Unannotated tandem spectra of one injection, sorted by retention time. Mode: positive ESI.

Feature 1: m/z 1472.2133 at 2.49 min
"736.7310","100";
"737.7347","50";
"474.4574","15";
"738.7401","15";
"236.1897","4";
"498.4579","4";
"475.4601","3";
"739.7386","3";
"456.4399","2";
"144.1245","2";
"480.4464","1"

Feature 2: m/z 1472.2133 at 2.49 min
"736.7403","100";
"737.7433","58";
"738.7490","19";
"474.4607","17";
"498.4647","6";
"236.1901","5";
"475.4648","5";
"739.7485","3";
"480.4477","2";
"499.4632","1";
"456.4449","1";
"144.1263","1"

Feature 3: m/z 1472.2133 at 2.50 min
"736.7395","100";
"737.7430","59";
"738.7468","20";
"474.4614","15";
"498.4627","7";
"236.1913","5";
"475.4623","4";
"480.4480","3";
"739.7473","2";
"144.1238","2";
"499.4696","2";
"456.4479","2";
"476.4525","1"

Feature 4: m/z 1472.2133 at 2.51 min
"736.7496","100";
"737.7529","68";
"738.7563","22";
"474.4683","20";
"236.1918","6";
"498.4718","5";
"475.4681","5";
"739.7614","4";
"480.4566","2";
"499.4702","2";
"456.4562","2"

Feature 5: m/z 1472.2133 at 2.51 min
"736.6089","100";
"737.6123","65";
"738.6187","20";
"474.3766","17";
"498.3764","6";
"236.1502","5";
"475.3791","5";
"739.6196","4";
"499.3740","3";
"480.3672","2";
"456.3643","2"

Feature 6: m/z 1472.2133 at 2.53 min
"736.6087","100";
"737.6121","54";
"474.3768","18";
"738.6159","16";
"498.3762","5";
"236.1504","4";
"475.3797","4";
"739.6145","3";
"456.3678","2";
"499.3781","1";
"480.3637","1"

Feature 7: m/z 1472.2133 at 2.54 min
"736.6072","100";
"737.6104","57";
"738.6144","14";
"474.3776","13";
"236.1487","4";
"498.3734","4";
"475.3820","3";
"739.6102","3";
"456.3622","2";
"480.3618","2"

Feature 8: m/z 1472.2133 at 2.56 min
"736.6099","100";
"737.6140","57";
"738.6176","18";
"474.3771","17";
"498.3783","6";
"236.1450","5";
"475.3796","4";
"739.6224","3";
"456.3652","2";
"499.3793","2";
"58.0668","1"

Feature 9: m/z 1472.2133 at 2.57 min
"736.6102","100";
"737.6147","47";
"474.3784","20";
"738.6170","19";
"498.3749","5";
"475.3796","5";
"236.1501","4";
"456.3613","2";
"739.6260","2";
"480.3694","1";
"144.1024","1";
"499.3759","1"

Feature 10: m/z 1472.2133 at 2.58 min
"736.6116","100";
"737.6149","55";
"474.3792","18";
"738.6191","17";
"498.3773","5";
"236.1472","4";
"475.3784","3";
"456.3663","2";
"480.3650","2";
"739.6204","2";
"499.3821","1"

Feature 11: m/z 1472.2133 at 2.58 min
"736.6089","100";
"737.6117","57";
"474.3780","16";
"738.6166","15";
"498.3762","5";
"236.1465","4";
"475.3838","3";
"739.6137","3";
"456.3700","2";
"480.3645","2";
"499.3766","2"

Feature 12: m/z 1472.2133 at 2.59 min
"736.6102","100";
"737.6122","57";
"738.6177","16";
"474.3790","15";
"498.3777","5";
"236.1494","5";
"475.3796","4";
"456.3639","2";
"739.6220","1";
"480.3705","1";
"58.0652","1"

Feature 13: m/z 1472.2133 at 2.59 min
"736.6087","100";
"737.6119","53";
"738.6176","17";
"474.3785","17";
"498.3756","6";
"236.1485","3";
"475.3810","3";
"739.6202","3";
"480.3684","2";
"456.3686","2"

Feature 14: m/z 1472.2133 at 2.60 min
"736.6091","100";
"737.6117","51";
"738.6202","16";
"474.3778","13";
"236.1474","6";
"498.3772","4";
"475.3773","4";
"739.6143","3";
"456.3629","2";
"480.3638","2";
"499.3786","1";
"58.0643","1"

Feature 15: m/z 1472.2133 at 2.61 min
"736.6083","100";
"737.6114","57";
"738.6140","18";
"474.3775","17";
"498.3778","6";
"236.1473","6";
"475.3799","4";
"739.6226","3";
"480.3677","2";
"456.3630","2";
"499.3781","1";
"144.0998","1"

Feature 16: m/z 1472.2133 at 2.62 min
"736.6100","100";
"737.6125","53";
"474.3792","18";
"738.6187","17";
"498.3796","5";
"739.6198","4";
"475.3792","4";
"236.1491","4";
"456.3644","3";
"480.3641","1";
"499.3783","1"

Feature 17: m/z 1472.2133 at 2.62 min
"736.6101","100";
"737.6131","57";
"738.6176","20";
"474.3781","18";
"236.1486","5";
"498.3807","5";
"475.3793","3";
"739.6213","2";
"456.3641","2";
"480.3654","1";
"499.3768","1"

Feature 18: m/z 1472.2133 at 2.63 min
"736.6093","100";
"737.6132","48";
"738.6183","16";
"474.3795","15";
"236.1480","4";
"498.3770","4";
"475.3778","3";
"739.6216","3";
"480.3692","2";
"456.3685","1";
"499.3790","1";
"144.1017","1"

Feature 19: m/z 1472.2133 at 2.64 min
"736.6096","100";
"737.6129","55";
"738.6187","15";
"474.3793","15";
"236.1491","4";
"498.3768","4";
"475.3844","3";
"456.3641","2";
"739.6179","2";
"499.3804","1";
"480.3648","1"

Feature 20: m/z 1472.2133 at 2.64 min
"736.6104","100";
"737.6133","58";
"738.6194","18";
"474.3787","15";
"498.3764","7";
"236.1485","6";
"475.3834","3";
"739.6205","2";
"480.3665","2";
"456.3666","1";
"144.0983","1"

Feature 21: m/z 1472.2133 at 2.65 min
"736.6089","100";
"737.6127","55";
"738.6176","18";
"474.3789","17";
"236.1466","6";
"498.3795","5";
"475.3807","3";
"739.6217","3";
"456.3674","3";
"480.3622","2";
"144.0995","1";
"499.3791","1"

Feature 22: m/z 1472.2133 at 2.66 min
"736.6102","100";
"737.6126","56";
"738.6185","16";
"474.3782","15";
"498.3776","5";
"236.1487","4";
"475.3856","3";
"739.6204","3";
"456.3642","2";
"144.1017","1";
"480.3674","1"

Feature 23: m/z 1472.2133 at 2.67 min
"736.6086","100";
"737.6118","56";
"738.6188","18";
"474.3778","17";
"498.3753","5";
"236.1470","4";
"475.3798","3";
"739.6166","3";
"456.3652","3";
"499.3780","1";
"480.3677","1"

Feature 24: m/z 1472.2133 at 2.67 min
"736.6086","100";
"737.6113","58";
"738.6155","18";
"474.3788","14";
"498.3778","5";
"236.1475","5";
"739.6182","4";
"475.3802","3";
"456.3611","2";
"499.3799","2";
"480.3624","2";
"144.1017","1"

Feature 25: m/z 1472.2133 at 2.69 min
"736.6086","100";
"737.6117","54";
"738.6178","19";
"474.3773","18";
"236.1469","5";
"498.3784","4";
"739.6176","3";
"475.3786","3";
"456.3612","3";
"480.3638","2";
"499.3785","1"

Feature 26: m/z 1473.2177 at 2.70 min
"737.6129","100";
"736.6104","83";
"738.6196","34";
"474.3802","20";
"236.1488","8";
"475.3818","6";
"739.6181","6";
"498.3782","6";
"499.3800","3";
"456.3647","2";
"476.3811","2";
"144.1047","2";
"480.3690","2";
"237.1528","1";
"457.3711","1";
"481.3645","1";
"500.3794","1";
"711.5840","1"

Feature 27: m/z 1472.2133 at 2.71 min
"736.6109","100";
"737.6131","55";
"738.6190","18";
"474.3788","16";
"498.3762","5";
"236.1494","4";
"475.3832","3";
"739.6206","3";
"456.3641","2";
"480.3625","1";
"499.3855","1"

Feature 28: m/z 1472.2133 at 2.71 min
"736.6103","100";
"737.6128","54";
"474.3794","17";
"738.6207","16";
"236.1487","5";
"498.3781","4";
"475.3796","3";
"739.6188","3";
"499.3735","2";
"480.3633","2";
"144.0989","2";
"456.3633","1"

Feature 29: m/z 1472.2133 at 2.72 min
"736.6090","100";
"737.6122","55";
"738.6194","17";
"474.3791","17";
"498.3757","5";
"236.1470","4";
"739.6174","3";
"475.3781","3";
"456.3667","2";
"480.3643","1";
"499.3845","1"

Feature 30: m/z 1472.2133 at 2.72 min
"736.6094","100";
"737.6130","57";
"738.6195","19";
"474.3801","18";
"498.3799","7";
"236.1492","5";
"739.6242","3";
"475.3810","3";
"456.3688","2";
"499.3805","2";
"480.3695","1"

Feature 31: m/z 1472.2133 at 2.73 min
"736.6085","100";
"737.6119","55";
"474.3798","18";
"738.6187","17";
"498.3761","5";
"236.1484","4";
"475.3805","4";
"456.3652","3";
"739.6185","2"

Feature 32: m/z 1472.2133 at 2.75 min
"736.6101","100";
"737.6132","50";
"474.3803","18";
"738.6177","18";
"498.3777","6";
"236.1491","5";
"475.3773","3";
"739.6146","2";
"480.3667","2";
"456.3685","2"

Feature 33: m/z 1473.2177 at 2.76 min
"737.6136","100";
"736.6105","79";
"738.6226","40";
"474.3789","17";
"739.6199","10";
"236.1476","9";
"475.3816","8";
"498.3777","5";
"456.3671","3";
"499.3803","3";
"237.1483","3";
"480.3624","2";
"457.3602","1";
"500.3868","1";
"58.0657","1";
"737.7830","1";
"218.1392","1";
"476.3701","1"

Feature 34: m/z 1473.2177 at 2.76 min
"737.6135","100";
"736.6093","80";
"738.6183","36";
"474.3771","20";
"236.1483","8";
"739.6232","7";
"498.3764","7";
"475.3792","7";
"499.3817","4";
"456.3718","2";
"476.3786","2";
"740.6172","1";
"500.3865","1";
"738.7313","1"

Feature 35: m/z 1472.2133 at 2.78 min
"736.6081","100";
"737.6113","56";
"738.6176","18";
"474.3785","17";
"498.3784","5";
"236.1475","4";
"739.6255","4";
"475.3795","3";
"456.3662","2";
"480.3598","1"

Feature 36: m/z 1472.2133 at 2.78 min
"736.6087","100";
"737.6127","56";
"738.6178","19";
"474.3777","19";
"498.3776","5";
"236.1471","4";
"475.3807","3";
"739.6196","2";
"480.3621","2";
"456.3706","1";
"144.1009","1";
"162.1100","1"

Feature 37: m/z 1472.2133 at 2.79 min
"736.6097","100";
"737.6124","50";
"738.6180","16";
"474.3799","15";
"498.3742","5";
"236.1481","4";
"475.3762","4";
"739.6235","4";
"456.3652","2";
"480.3593","1";
"144.1025","1"

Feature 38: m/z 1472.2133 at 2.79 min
"736.6072","100";
"737.6112","51";
"738.6195","19";
"474.3775","17";
"498.3778","5";
"236.1493","4";
"475.3807","3";
"739.6201","2";
"456.3670","2";
"480.3599","2";
"499.3732","1"

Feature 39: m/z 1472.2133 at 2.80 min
"736.6083","100";
"737.6110","54";
"738.6173","18";
"474.3773","15";
"498.3757","6";
"236.1493","4";
"739.6191","3";
"475.3804","3";
"456.3637","1";
"480.3639","1";
"499.3829","1"

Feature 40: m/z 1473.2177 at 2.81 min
"737.6110","100";
"736.6080","77";
"738.6198","41";
"474.3780","17";
"739.6206","9";
"475.3813","9";
"236.1499","5";
"499.3734","4";
"498.3771","4";
"480.3635","3";
"456.3594","2";
"740.6140","1";
"476.3902","1"

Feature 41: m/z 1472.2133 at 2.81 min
"736.6104","100";
"737.6130","54";
"738.6217","17";
"474.3803","15";
"498.3781","4";
"236.1486","4";
"475.3814","4";
"739.6221","3";
"480.3717","1";
"456.3671","1"

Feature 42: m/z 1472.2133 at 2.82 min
"736.6100","100";
"737.6131","54";
"738.6197","16";
"474.3788","16";
"498.3806","5";
"236.1485","4";
"739.6177","4";
"475.3799","4";
"456.3659","2";
"480.3622","1";
"144.1011","1"

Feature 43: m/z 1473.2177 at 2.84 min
"737.6143","100";
"736.6100","88";
"738.6188","47";
"474.3784","21";
"475.3835","12";
"739.6200","10";
"236.1480","8";
"498.3776","6";
"456.3621","4";
"499.3779","2";
"144.1007","2";
"480.3597","2";
"476.3852","1";
"457.3683","1";
"740.6229","1";
"237.1539","1"

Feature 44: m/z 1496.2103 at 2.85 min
"736.6076","100";
"760.6068","73";
"762.6230","43";
"737.6089","40";
"761.6104","34";
"498.3755","21";
"474.3776","12";
"763.6212","11";
"738.6140","10";
"236.1504","7";
"499.3713","4";
"480.3633","4";
"672.5179","3";
"759.5872","3";
"499.3921","3";
"673.5240","3";
"671.5110","3";
"500.3896","3"

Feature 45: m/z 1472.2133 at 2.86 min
"736.6101","100";
"737.6136","53";
"738.6179","16";
"474.3820","15";
"498.3757","5";
"236.1492","5";
"475.3814","3";
"739.6235","3";
"480.3642","2";
"499.3774","1";
"499.3976","1";
"456.3672","1"

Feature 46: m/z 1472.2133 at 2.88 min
"736.6091","100";
"737.6111","55";
"738.6157","19";
"474.3785","15";
"498.3737","5";
"236.1473","4";
"475.3808","3";
"739.6260","3";
"456.3634","2";
"480.3661","1"

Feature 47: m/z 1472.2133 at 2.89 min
"736.6096","100";
"737.6125","57";
"738.6194","18";
"474.3784","17";
"498.3754","5";
"236.1491","5";
"475.3770","4";
"739.6234","3";
"456.3632","2";
"480.3680","2";
"499.3764","1"

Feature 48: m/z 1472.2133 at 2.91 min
"736.6100","100";
"737.6135","52";
"474.3793","17";
"738.6201","17";
"498.3780","4";
"236.1481","4";
"475.3833","3";
"739.6237","3";
"480.3635","1";
"456.3667","1";
"144.1041","1";
"499.3760","1"

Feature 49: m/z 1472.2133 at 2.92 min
"736.6098","100";
"737.6104","57";
"738.6185","19";
"474.3792","15";
"498.3782","4";
"236.1495","4";
"739.6214","4";
"475.3811","3";
"480.3632","2";
"456.3691","2"

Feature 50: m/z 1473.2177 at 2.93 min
"737.6113","100";
"736.6089","85";
"738.6192","41";
"474.3777","16";
"739.6216","8";
"475.3832","8";
"236.1488","4";
"498.3767","4";
"456.3645","2";
"237.1537","2";
"457.3736","1";
"480.3662","1";
"499.3730","1";
"476.3792","1";
"738.7326","1";
"162.1106","1"

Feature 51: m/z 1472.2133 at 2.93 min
"736.6088","100";
"737.6124","52";
"738.6156","18";
"474.3798","17";
"498.3782","4";
"236.1479","4";
"739.6216","3";
"475.3826","3";
"499.3748","2";
"456.3621","2";
"480.3687","1"

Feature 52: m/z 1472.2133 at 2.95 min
"736.6091","100";
"737.6127","53";
"738.6216","16";
"474.3802","15";
"236.1492","4";
"498.3770","4";
"475.3806","3";
"739.6247","3";
"456.3598","3";
"480.3719","2"

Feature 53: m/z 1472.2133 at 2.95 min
"736.6086","100";
"737.6116","61";
"738.6175","19";
"474.3791","19";
"236.1460","5";
"498.3770","5";
"475.3786","3";
"739.6152","2";
"456.3634","2";
"499.3825","1";
"480.3652","1"

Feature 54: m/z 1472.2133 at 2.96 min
"736.6100","100";
"737.6131","53";
"738.6199","17";
"474.3794","16";
"498.3766","5";
"739.6218","4";
"236.1490","4";
"475.3828","3";
"456.3612","2";
"480.3668","1";
"499.3808","1"

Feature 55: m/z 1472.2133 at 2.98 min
"736.6079","100";
"737.6127","53";
"474.3778","15";
"738.6180","15";
"498.3753","5";
"236.1467","5";
"475.3791","4";
"739.6234","3";
"456.3638","2";
"480.3654","2";
"499.3806","1"

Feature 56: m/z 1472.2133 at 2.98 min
"736.6113","100";
"737.6142","56";
"474.3790","20";
"738.6206","19";
"236.1501","4";
"498.3779","4";
"475.3797","4";
"739.6192","2";
"480.3643","2";
"499.3834","1";
"456.3700","1"

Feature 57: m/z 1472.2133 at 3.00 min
"736.6092","100";
"737.6128","48";
"738.6203","21";
"474.3789","17";
"236.1477","5";
"498.3749","5";
"475.3796","4";
"739.6190","3";
"499.3724","1";
"456.3659","1";
"457.3676","1";
"58.0653","1"

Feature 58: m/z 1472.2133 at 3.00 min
"736.6084","100";
"737.6116","54";
"738.6168","18";
"474.3787","17";
"498.3791","6";
"236.1473","4";
"475.3793","4";
"739.6172","2";
"480.3604","2";
"456.3680","2"

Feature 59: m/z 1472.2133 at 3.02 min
"736.6106","100";
"737.6123","59";
"738.6186","20";
"474.3774","16";
"498.3763","4";
"475.3779","4";
"739.6173","3";
"236.1489","3";
"499.3739","2";
"456.3659","2";
"480.3662","1"

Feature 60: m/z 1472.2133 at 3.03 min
"736.6078","100";
"737.6136","45";
"738.6183","17";
"474.3781","14";
"498.3762","5";
"475.3780","3";
"236.1488","3";
"739.6178","3";
"456.3617","2";
"480.3664","2";
"144.1028","2";
"58.0650","1"

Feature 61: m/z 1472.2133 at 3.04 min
"736.6089","100";
"737.6124","55";
"738.6215","19";
"474.3777","19";
"236.1490","4";
"475.3765","4";
"498.3776","3";
"739.6126","3";
"456.3650","2";
"480.3637","2";
"144.1005","1";
"499.3743","1"

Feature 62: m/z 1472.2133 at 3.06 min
"736.6116","100";
"737.6143","50";
"738.6198","16";
"474.3778","13";
"498.3769","4";
"236.1483","3";
"739.6260","3";
"475.3799","3";
"499.3786","1";
"456.3696","1";
"480.3687","1"

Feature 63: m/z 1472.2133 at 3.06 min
"736.6084","100";
"737.6127","52";
"738.6183","17";
"474.3782","16";
"498.3759","5";
"236.1465","4";
"739.6148","3";
"475.3802","3";
"456.3666","2";
"480.3688","1"

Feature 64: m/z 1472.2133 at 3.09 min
"736.6095","100";
"737.6123","60";
"738.6176","21";
"474.3777","16";
"498.3767","6";
"236.1486","4";
"739.6178","3";
"456.3654","2";
"475.3774","2";
"480.3646","2";
"499.3850","1"

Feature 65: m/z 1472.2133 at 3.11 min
"736.6084","100";
"737.6129","49";
"738.6166","19";
"474.3806","15";
"498.3776","5";
"236.1466","4";
"475.3780","3";
"456.3594","3";
"739.6177","3";
"480.3630","2"

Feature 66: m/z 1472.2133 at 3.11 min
"736.6095","100";
"737.6131","54";
"738.6190","19";
"474.3774","16";
"498.3759","4";
"236.1484","4";
"475.3836","2";
"739.6227","2";
"480.3680","2";
"456.3680","2";
"499.3748","1"

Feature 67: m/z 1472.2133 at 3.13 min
"736.6108","100";
"737.6148","52";
"738.6215","20";
"474.3794","17";
"498.3768","6";
"236.1474","4";
"475.3824","3";
"739.6220","3";
"480.3678","1";
"456.3667","1";
"499.3814","1"

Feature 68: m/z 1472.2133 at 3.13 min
"736.6106","100";
"737.6135","55";
"738.6222","17";
"474.3810","15";
"236.1471","5";
"498.3775","4";
"739.6227","2";
"475.3787","2";
"456.3691","2";
"499.3799","1";
"144.0999","1";
"480.3658","1"

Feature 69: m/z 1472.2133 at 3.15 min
"736.6088","100";
"737.6124","48";
"738.6182","18";
"474.3773","14";
"236.1487","4";
"498.3784","3";
"739.6227","3";
"475.3835","3";
"456.3654","2";
"480.3689","1";
"499.3740","1"

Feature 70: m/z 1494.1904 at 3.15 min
"760.6049","100";
"736.6052","93";
"671.5201","52";
"758.5854","47";
"761.6067","29";
"759.5894","27";
"737.6083","25";
"762.6172","22";
"672.5201","19";
"498.3775","16";
"474.3758","7";
"684.5463","6";
"673.5256","6";
"236.1481","3";
"480.3600","3";
"734.5879","3";
"738.6115","2";
"499.3806","2"

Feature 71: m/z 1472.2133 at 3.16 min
"736.6097","100";
"737.6125","53";
"738.6185","19";
"474.3773","16";
"236.1459","5";
"498.3793","4";
"475.3802","4";
"739.6203","3";
"456.3664","2";
"480.3713","2";
"499.3770","2";
"58.0646","1"

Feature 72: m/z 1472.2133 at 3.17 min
"736.6090","100";
"737.6116","52";
"738.6191","16";
"474.3767","15";
"498.3744","4";
"236.1469","3";
"739.6216","3";
"475.3802","3";
"499.3785","2";
"480.3632","2";
"456.3638","1"

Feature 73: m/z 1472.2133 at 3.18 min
"736.6106","100";
"737.6141","50";
"738.6208","18";
"474.3806","17";
"498.3745","4";
"236.1471","4";
"739.6182","4";
"475.3790","3";
"480.3701","2";
"456.3682","1";
"499.3793","1"

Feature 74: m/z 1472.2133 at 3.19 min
"736.6074","100";
"737.6108","57";
"738.6193","19";
"474.3764","14";
"498.3752","5";
"236.1478","5";
"739.6216","3";
"475.3797","3";
"456.3655","2";
"480.3634","1";
"499.3788","1"

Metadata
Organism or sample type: Antarctic bacteria
Mass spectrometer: Agilent QTOF
Medium: ES
Treatment: lipopolysaccharide (LPS)
Dataset: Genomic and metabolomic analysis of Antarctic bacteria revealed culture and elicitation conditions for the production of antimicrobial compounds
